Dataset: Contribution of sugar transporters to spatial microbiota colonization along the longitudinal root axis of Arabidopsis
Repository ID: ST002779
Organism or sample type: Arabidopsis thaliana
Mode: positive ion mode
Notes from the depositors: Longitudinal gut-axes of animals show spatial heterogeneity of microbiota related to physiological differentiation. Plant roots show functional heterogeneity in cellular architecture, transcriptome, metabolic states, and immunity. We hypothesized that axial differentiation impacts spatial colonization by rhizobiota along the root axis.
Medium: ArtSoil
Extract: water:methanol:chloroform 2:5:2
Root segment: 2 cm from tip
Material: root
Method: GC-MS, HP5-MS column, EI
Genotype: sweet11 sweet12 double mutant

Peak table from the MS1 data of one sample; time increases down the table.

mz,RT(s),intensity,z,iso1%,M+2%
113.9,1069,1.3e3,-,-,-
299.1,1070,9.7e3,1,30,18
157.0,1070,2.1e3,-,-,-
331.0,1070,1.6e3,-,-,-
357.1,1070,3.4e3,1,35,21
247.1,1070,3.1e3,1,28,23
387.1,1070,8.1e3,1,34,23
129.0,1070,3.3e3,-,-,-
160.0,1070,2.6e3,-,-,-
314.1,1070,1.5e3,-,-,-
161.1,1075,2.9e3,-,-,-
130.0,1075,2.3e3,-,-,-
89.0,1075,2.0e3,-,-,-
205.0,1075,1.8e3,-,-,-
230.1,1075,1.7e3,-,-,-
158.0,1075,1.4e3,-,-,-
217.1,1075,9.9e3,1,24,14
247.1,1075,8.4e3,1,23,14
357.1,1075,7.1e3,1,30,19
129.0,1075,6.5e3,-,-,-
160.0,1075,6.4e3,-,-,-
191.0,1075,5.1e3,-,-,-
204.0,1075,3.6e3,-,-,-
331.0,1075,3.1e3,-,-,-
471.1,1075,2.8e3,1,34,-
101.0,1075,2.7e3,-,-,-
283.0,1075,1.9e3,-,-,-
143.0,1075,1.6e3,-,-,-
105.0,1075,1.5e3,-,-,-
407.1,1075,1.4e3,1,32,-
132.0,1075,1.3e3,-,-,-
315.1,1075,8.3e3,1,27,17
157.0,1075,4.0e3,-,-,-
314.1,1075,3.3e3,-,-,-
116.0,1075,2.5e3,-,-,-
211.0,1075,2.2e3,-,-,-
231.0,1075,2.1e3,-,-,-
189.0,1075,2.0e3,-,-,-
186.0,1075,1.8e3,-,-,-
203.0,1075,1.3e3,-,-,-
134.0,1075,1.3e3,-,-,-
99.9,1075,1.3e3,-,-,-
116.0,1080,1.3e3,-,-,-
245.0,1081,2.0e3,-,-,-
267.0,1081,1.8e3,-,-,-
285.2,1081,2.1e3,-,-,-
205.0,1081,2.1e3,-,-,-
417.1,1081,2.0e3,1,43,28
315.1,1083,2.2e3,-,-,-
387.1,1083,4.5e3,1,34,26
247.0,1083,2.0e3,1,19,-
299.1,1083,5.3e3,1,29,20
357.0,1083,2.3e3,-,-,-
157.0,1083,1.4e3,-,-,-
71.0,1085,3.2e3,-,-,-
85.1,1085,2.6e3,-,-,-
129.0,1086,2.7e3,-,-,-
204.0,1090,4.5e3,-,-,-
217.1,1091,6.4e3,-,-,-
292.1,1091,1.9e3,1,33,-
219.0,1091,1.7e3,-,-,-
305.1,1091,1.5e3,-,-,-
239.1,1092,2.9e3,1,27,-
67.0,1093,1.4e3,-,-,-
116.0,1093,1.3e3,-,-,-
222.0,1094,2.9e3,-,-,-
218.0,1094,1.6e3,-,-,-
223.0,1094,1.5e3,-,-,-
415.0,1094,1.3e3,-,-,-
355.1,1094,8.5e3,1,36,25
221.0,1094,8.4e3,-,-,-
429.1,1094,7.9e3,1,42,30
341.0,1094,3.1e3,-,-,-
295.0,1094,2.8e3,-,-,-
266.9,1094,2.0e3,-,-,-
433.1,1094,1.6e3,-,-,-
505.1,1094,1.4e3,1,43,-
264.9,1094,1.3e3,-,-,-
503.1,1094,3.7e3,-,-,-
504.1,1094,2.2e3,-,-,-
217.1,1095,7.9e3,1,24,14
191.0,1095,7.7e3,1,20,-
369.1,1095,1.6e3,1,39,-
341.9,1095,1.5e3,-,-,-
103.0,1095,3.9e3,-,-,-
205.0,1095,3.6e3,-,-,-
307.1,1095,2.5e3,1,32,19
319.1,1095,2.4e3,-,-,-
421.2,1095,2.0e3,1,40,27
259.1,1095,1.8e3,-,-,-
331.1,1095,5.0e3,1,32,21
305.1,1095,2.0e3,-,-,-
262.1,1095,2.0e3,-,-,-
204.0,1095,3.0e3,-,-,-
96.9,1095,1.5e3,-,-,-
117.0,1102,3.9e3,1,17,-
145.0,1102,1.8e3,-,-,-
369.3,1102,2.6e3,-,-,-
132.0,1102,2.1e3,-,-,-
370.2,1102,1.3e3,-,-,-
